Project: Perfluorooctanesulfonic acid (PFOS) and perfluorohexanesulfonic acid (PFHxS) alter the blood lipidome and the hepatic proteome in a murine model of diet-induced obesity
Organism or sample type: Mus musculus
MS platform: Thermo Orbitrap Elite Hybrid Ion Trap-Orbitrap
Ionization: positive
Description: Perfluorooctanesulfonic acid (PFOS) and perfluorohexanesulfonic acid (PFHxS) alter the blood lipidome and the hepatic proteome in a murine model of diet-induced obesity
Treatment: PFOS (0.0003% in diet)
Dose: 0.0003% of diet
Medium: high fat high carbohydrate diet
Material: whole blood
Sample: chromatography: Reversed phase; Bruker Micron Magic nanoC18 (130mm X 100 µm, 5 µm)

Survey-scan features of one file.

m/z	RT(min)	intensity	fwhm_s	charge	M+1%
351.178	0.21	1.2e5	24	1	19
407.205	0.27	4.2e4	16	-	-
439.230	0.27	3.1e4	16	-	-
379.209	0.27	3.1e4	16	-	-
413.073	0.41	5.0e6	19	1	18
489.071	0.41	2.0e6	19	1	26
457.099	0.41	3.5e5	27	-	-
399.057	0.41	2.4e5	19	-	-
566.069	0.41	2.0e5	15	-	-
365.194	0.41	1.0e5	20	-	-
398.241	0.53	1.2e7	23	1	18
376.259	0.53	1.1e7	23	1	18
541.121	0.59	1.1e8	23	1	52
503.108	0.59	8.6e7	27	1	51
519.139	0.59	7.9e7	27	1	50
536.166	0.59	6.9e7	29	1	51
415.037	0.59	2.9e7	29	1	26
545.113	0.59	2.1e6	23	1	24
507.101	0.59	1.9e6	27	1	21
540.159	0.59	1.4e6	23	-	-
523.132	0.59	1.4e6	27	1	23
431.068	0.59	1.1e6	32	1	29
525.288	0.59	5.3e5	90	-	-
579.171	0.59	5.1e5	25	1	38
419.030	0.59	4.0e5	23	-	-
399.006	0.59	3.9e5	29	-	-
445.084	0.59	3.9e5	23	-	-
397.220	0.59	3.7e5	82	-	-
526.095	0.59	3.4e5	19	-	-
525.147	0.59	3.1e5	15	-	-
475.364	0.59	2.9e5	21	-	-
357.013	0.59	2.2e5	23	-	-
393.286	0.59	2.1e5	30	-	-
477.000	0.59	2.1e5	19	-	-
483.133	0.59	2.0e5	11	-	-
618.243	0.59	2.0e5	15	-	-
638.093	0.59	1.8e5	15	-	-
619.133	0.59	1.7e5	15	-	-
563.089	0.66	1.1e6	35	1	35
427.089	0.66	7.9e5	27	-	-
